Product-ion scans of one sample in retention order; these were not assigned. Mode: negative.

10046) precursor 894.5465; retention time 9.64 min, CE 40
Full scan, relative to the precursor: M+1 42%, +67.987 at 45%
+++ above 40% of base peak at m/z 710.754; 301.005.
++ 10-40% at m/z 892.135; 375.035; 300.962; 239.780; 233.902; 221.213; 116.889; 112.866; 102.095.

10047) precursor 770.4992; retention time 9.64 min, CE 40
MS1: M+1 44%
+++ above 40% of base peak at m/z 507.031; 301.011; 300.950; 221.745; 78.958; 59.013.
++ 10-40% at m/z 301.085; 279.236; 275.774; 267.092; 152.996; 144.102; 71.013.

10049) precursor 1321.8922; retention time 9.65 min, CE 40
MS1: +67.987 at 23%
+++ above 40% of base peak at m/z 766.547; 710.033; 301.017; 300.976; 255.234.
++ 10-40% at m/z 1008.591; 933.772; 709.912; 480.307; 379.070; 356.788; 279.234.

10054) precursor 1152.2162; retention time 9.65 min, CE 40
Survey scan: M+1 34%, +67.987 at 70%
+++ above 40% of base peak at m/z 950.317; 585.295; 301.002; 112.985; 90.082.

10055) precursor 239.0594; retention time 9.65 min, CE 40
+++ above 40% of base peak at m/z 223.028.
++ 10-40% at m/z 102.956.
+ below 10% at m/z 222.993; 206.997; 199.001; 190.994; 149.010; 112.985; 91.021; 74.990.

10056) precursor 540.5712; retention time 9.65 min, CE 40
+++ above 40% of base peak at m/z 480.310; 255.233.
++ 10-40% at m/z 300.982; 78.958.
+ below 10% at m/z 255.205; 224.070; 168.045; 152.997.

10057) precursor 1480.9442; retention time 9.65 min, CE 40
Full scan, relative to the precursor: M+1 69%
+++ above 40% of base peak at m/z 710.174; 480.310; 301.015; 300.971; 255.233.
++ 10-40% at m/z 1177.875; 568.154; 559.305; 503.419; 190.030; 175.914.

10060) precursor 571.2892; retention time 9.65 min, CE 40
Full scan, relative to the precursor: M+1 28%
+++ above 40% of base peak at m/z 571.290; 255.233; 152.995.
++ 10-40% at m/z 300.995; 241.015; 78.959.
+ below 10% at m/z 132.172; 114.108; 96.969; 52.030.

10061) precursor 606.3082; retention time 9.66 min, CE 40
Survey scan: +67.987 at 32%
+++ above 40% of base peak at m/z 110.975.
++ 10-40% at m/z 300.975.
+ below 10% at m/z 395.440; 285.259; 228.971; 197.883; 99.098.

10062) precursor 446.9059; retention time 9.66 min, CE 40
+++ above 40% of base peak at m/z 378.302; 242.943; 174.955; 146.960; 116.071.
++ 10-40% at m/z 300.982.
+ below 10% at m/z 379.307; 334.315; 310.935; 301.023; 282.255; 279.236; 225.010; 171.895; 163.077; 163.062; 123.963; 118.966; 114.092.

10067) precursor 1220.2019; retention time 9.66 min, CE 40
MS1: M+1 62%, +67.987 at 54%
+++ above 40% of base peak at m/z 301.006.
++ 10-40% at m/z 506.303; 239.741; 131.971; 107.075.

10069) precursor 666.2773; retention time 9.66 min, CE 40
+++ above 40% of base peak at m/z 300.991; 221.765; 221.743; 184.040.
++ 10-40% at m/z 652.138; 596.192; 242.117; 236.785; 173.857; 161.941; 102.101; 81.017.

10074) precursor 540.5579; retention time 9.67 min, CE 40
+++ above 40% of base peak at m/z 480.310; 255.233.
++ 10-40% at m/z 78.958.
+ below 10% at m/z 300.989; 255.204; 224.069; 168.045; 152.997.

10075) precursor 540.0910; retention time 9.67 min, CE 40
+++ above 40% of base peak at m/z 480.310; 255.233.
++ 10-40% at m/z 78.958.
+ below 10% at m/z 378.848; 301.011; 300.968; 224.071; 168.043; 152.996; 83.959.

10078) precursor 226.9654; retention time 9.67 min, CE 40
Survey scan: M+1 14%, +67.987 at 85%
+++ above 40% of base peak at m/z 158.978; 130.983.
++ 10-40% at m/z 206.990; 178.994; 163.000; 142.993; 114.989; 102.989.
+ below 10% at m/z 210.976; 209.120; 207.009; 187.002; 181.072; 145.000; 140.996; 125.986; 92.995; 86.993; 70.998; 64.043.

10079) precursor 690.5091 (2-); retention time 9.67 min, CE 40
+++ above 40% of base peak at m/z 690.517; 255.233.
++ 10-40% at m/z 709.929; 301.002; 300.961; 279.233; 171.102; 152.995.
+ below 10% at m/z 1183.724; 658.407; 455.349; 206.946; 120.637.

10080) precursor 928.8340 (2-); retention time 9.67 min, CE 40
+++ above 40% of base peak at m/z 860.539; 300.987; 221.745.
++ 10-40% at m/z 1329.016; 612.556; 609.671; 549.215; 398.465; 397.271; 301.047; 271.290; 221.767; 209.609; 168.506.

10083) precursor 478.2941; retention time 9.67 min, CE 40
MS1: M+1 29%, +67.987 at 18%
+++ above 40% of base peak at m/z 478.294; 281.249.
++ 10-40% at m/z 219.839; 152.996; 78.959.
+ below 10% at m/z 330.112; 300.988; 196.039; 140.013; 133.173; 127.025.

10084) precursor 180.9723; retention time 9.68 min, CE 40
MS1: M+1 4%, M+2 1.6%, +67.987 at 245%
+++ above 40% of base peak at m/z 112.985.
+ below 10% at m/z 166.027; 149.008; 101.023; 89.023; 71.013.

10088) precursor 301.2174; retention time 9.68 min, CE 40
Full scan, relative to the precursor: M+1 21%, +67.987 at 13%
+++ above 40% of base peak at m/z 301.218.
+ below 10% at m/z 281.006; 261.001; 252.991; 240.993; 197.004; 166.993; 164.928; 136.932; 116.996.

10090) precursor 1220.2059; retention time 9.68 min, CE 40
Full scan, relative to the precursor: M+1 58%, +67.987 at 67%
+++ above 40% of base peak at m/z 301.002.
++ 10-40% at m/z 710.226; 567.695; 359.815.

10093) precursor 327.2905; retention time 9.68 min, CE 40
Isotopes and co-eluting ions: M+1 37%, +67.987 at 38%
+++ above 40% of base peak at m/z 327.291.
++ 10-40% at m/z 301.002.
+ below 10% at m/z 286.996; 259.001; 240.992; 190.930; 185.008; 180.992; 146.939; 102.949.

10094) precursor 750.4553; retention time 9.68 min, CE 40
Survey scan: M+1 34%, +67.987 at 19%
+++ above 40% of base peak at m/z 300.996.
++ 10-40% at m/z 336.142; 254.183; 98.924.

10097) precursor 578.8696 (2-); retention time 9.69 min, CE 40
+++ above 40% of base peak at m/z 306.920; 293.248; 238.931; 214.749; 112.984; 102.956.
++ 10-40% at m/z 518.335; 374.912; 301.001; 170.945.
+ below 10% at m/z 350.764; 292.638; 234.607; 91.871; 86.090.

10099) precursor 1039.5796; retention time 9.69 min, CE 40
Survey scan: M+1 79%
+++ above 40% of base peak at m/z 301.008; 300.975; 291.164; 247.173; 226.068; 190.101; 175.079; 159.072; 130.030; 105.968.
++ 10-40% at m/z 255.964.

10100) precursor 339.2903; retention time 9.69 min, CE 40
+++ above 40% of base peak at m/z 183.012.
+ below 10% at m/z 339.293; 271.228; 225.059; 215.155; 170.003.

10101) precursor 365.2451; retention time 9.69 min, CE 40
+++ above 40% of base peak at m/z 297.244; 215.157.
++ 10-40% at m/z 251.238; 160.977.
+ below 10% at m/z 345.320; 337.957; 324.997; 301.003; 253.256; 228.968; 221.245; 132.981; 117.003; 71.955; 66.951.

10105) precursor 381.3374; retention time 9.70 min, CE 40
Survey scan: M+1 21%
+++ above 40% of base peak at m/z 381.339.
++ 10-40% at m/z 335.332; 300.987.
+ below 10% at m/z 376.207; 361.001; 340.985; 220.251; 214.991; 176.962; 174.956; 146.961; 96.959; 74.055; 50.904.

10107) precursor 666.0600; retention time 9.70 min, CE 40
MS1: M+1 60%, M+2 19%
+++ above 40% of base peak at m/z 666.061; 300.986; 215.158.
++ 10-40% at m/z 345.093; 308.886; 215.184; 184.041; 118.987.

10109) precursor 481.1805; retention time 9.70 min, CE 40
+++ above 40% of base peak at m/z 256.236; 255.233.
++ 10-40% at m/z 78.958.
+ below 10% at m/z 225.072; 224.069; 168.042; 152.995.

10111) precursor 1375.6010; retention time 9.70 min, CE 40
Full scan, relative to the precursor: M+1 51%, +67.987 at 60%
+++ above 40% of base peak at m/z 301.011; 300.971; 234.966; 112.984.
++ 10-40% at m/z 1167.677; 206.862.

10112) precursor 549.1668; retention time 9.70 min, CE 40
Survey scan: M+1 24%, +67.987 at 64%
+++ above 40% of base peak at m/z 345.204; 300.982; 112.984.
++ 10-40% at m/z 481.317; 277.222; 256.239; 180.973.
+ below 10% at m/z 414.297; 125.167.

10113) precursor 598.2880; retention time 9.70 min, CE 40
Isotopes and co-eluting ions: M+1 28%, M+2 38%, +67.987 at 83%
+++ above 40% of base peak at m/z 300.985; 102.956.
++ 10-40% at m/z 345.788; 329.849; 240.773; 221.760; 114.054; 76.062; 67.911.

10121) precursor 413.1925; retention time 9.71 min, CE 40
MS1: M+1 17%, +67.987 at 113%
+++ above 40% of base peak at m/z 345.205; 301.008; 277.218; 112.984.
++ 10-40% at m/z 300.967; 205.870; 108.080.

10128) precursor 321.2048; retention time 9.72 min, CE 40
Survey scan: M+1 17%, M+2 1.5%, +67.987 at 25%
+++ above 40% of base peak at m/z 321.205; 253.217.
+ below 10% at m/z 300.990.

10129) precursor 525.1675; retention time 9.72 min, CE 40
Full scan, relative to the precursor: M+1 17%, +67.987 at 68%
+++ above 40% of base peak at m/z 321.205; 253.217; 112.985.
++ 10-40% at m/z 300.990.
+ below 10% at m/z 389.197; 253.189; 248.962; 219.789; 180.974; 135.951; 119.927.

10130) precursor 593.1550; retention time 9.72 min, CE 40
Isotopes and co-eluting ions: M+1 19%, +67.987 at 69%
+++ above 40% of base peak at m/z 321.205; 112.985.
++ 10-40% at m/z 457.187; 389.197; 301.007; 253.218; 248.964; 217.165; 180.975; 152.996.
+ below 10% at m/z 549.822; 300.973; 259.901; 78.959; 66.983; 56.924.

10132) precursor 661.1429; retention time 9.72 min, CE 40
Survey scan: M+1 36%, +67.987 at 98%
+++ above 40% of base peak at m/z 301.002.
++ 10-40% at m/z 321.207; 112.985; 78.958.

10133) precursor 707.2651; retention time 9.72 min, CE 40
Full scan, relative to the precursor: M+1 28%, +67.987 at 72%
+++ above 40% of base peak at m/z 300.983.
++ 10-40% at m/z 289.243; 151.956; 92.127.

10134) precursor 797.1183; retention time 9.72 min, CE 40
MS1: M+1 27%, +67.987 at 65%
+++ above 40% of base peak at m/z 300.983; 59.013.
++ 10-40% at m/z 513.548; 463.546; 397.395; 387.251; 95.011; 76.012; 58.957.

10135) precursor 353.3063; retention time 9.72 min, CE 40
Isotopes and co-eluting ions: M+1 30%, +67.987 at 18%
+++ above 40% of base peak at m/z 353.306.
++ 10-40% at m/z 148.956; 116.928; 99.925; 96.959.
+ below 10% at m/z 339.204; 335.302; 325.152; 312.991; 310.375; 300.985; 221.754; 216.945; 163.114; 146.183; 140.995; 122.976; 120.961; 115.921; 110.913; 56.973.

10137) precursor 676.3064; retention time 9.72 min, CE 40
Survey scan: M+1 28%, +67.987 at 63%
+++ above 40% of base peak at m/z 112.984.
++ 10-40% at m/z 301.007; 300.965; 180.974.
+ below 10% at m/z 192.926; 166.986; 156.811; 109.909.

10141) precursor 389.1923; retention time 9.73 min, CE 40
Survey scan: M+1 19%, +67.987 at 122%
+++ above 40% of base peak at m/z 321.205; 253.217; 112.985.
++ 10-40% at m/z 300.984.
+ below 10% at m/z 349.010; 234.252; 203.031.

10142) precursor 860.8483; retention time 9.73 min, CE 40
+++ above 40% of base peak at m/z 281.249; 241.012; 215.006; 78.958.
++ 10-40% at m/z 319.335; 301.014; 300.978; 282.256; 280.240; 279.237; 242.019; 215.032; 152.997; 96.969.
+ below 10% at m/z 756.683.

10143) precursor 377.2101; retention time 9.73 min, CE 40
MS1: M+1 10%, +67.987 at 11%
+++ above 40% of base peak at m/z 241.217.
++ 10-40% at m/z 377.212; 214.931; 152.995; 104.953.
+ below 10% at m/z 300.980; 267.780; 240.933; 214.958; 112.986; 110.976; 96.960.

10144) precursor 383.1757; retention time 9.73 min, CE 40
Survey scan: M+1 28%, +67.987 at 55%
+++ above 40% of base peak at m/z 383.176.
++ 10-40% at m/z 353.165; 160.976; 110.975.
+ below 10% at m/z 355.186; 351.153; 333.141; 303.132; 301.013; 300.969; 253.222; 188.087; 186.993; 178.963; 178.948; 174.992; 172.978; 150.954; 146.962; 118.965; 90.971.

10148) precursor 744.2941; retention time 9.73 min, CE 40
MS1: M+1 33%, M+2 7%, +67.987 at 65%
+++ above 40% of base peak at m/z 300.980; 281.249; 255.236; 112.985.
++ 10-40% at m/z 710.314; 710.190; 563.111; 301.021; 90.976; 78.959.

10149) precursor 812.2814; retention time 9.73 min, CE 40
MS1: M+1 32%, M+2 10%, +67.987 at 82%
+++ above 40% of base peak at m/z 664.594; 419.754; 303.870; 300.976; 112.985; 100.050; 86.098; 64.035.

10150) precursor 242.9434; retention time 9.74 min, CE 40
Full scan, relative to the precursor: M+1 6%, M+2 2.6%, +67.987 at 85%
+++ above 40% of base peak at m/z 174.955; 146.960.
++ 10-40% at m/z 118.965.
+ below 10% at m/z 174.931; 160.976.

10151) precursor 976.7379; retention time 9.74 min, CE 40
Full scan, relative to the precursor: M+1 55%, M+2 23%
+++ above 40% of base peak at m/z 976.739; 279.233; 255.233; 214.000.
++ 10-40% at m/z 300.996; 214.025; 78.958.
+ below 10% at m/z 202.232; 152.996.

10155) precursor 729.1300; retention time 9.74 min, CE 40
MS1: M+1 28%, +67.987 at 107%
+++ above 40% of base peak at m/z 214.227.
++ 10-40% at m/z 300.988; 279.238; 269.252; 214.201; 152.996; 112.985; 78.959.
+ below 10% at m/z 100.033; 99.854.

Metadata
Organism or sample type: Triticum aestivum
Acquired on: Thermo Q Exactive HF-X Orbitrap
This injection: method: negative polarity, C18; material: grain; extract: 80% methanol; strain: Zhoumai 22; cultivar: ZM22; chromatography: Reversed phase; Thermo Hypersil GOLD C18 (100 x 2.1mm, 1.9um)
Study: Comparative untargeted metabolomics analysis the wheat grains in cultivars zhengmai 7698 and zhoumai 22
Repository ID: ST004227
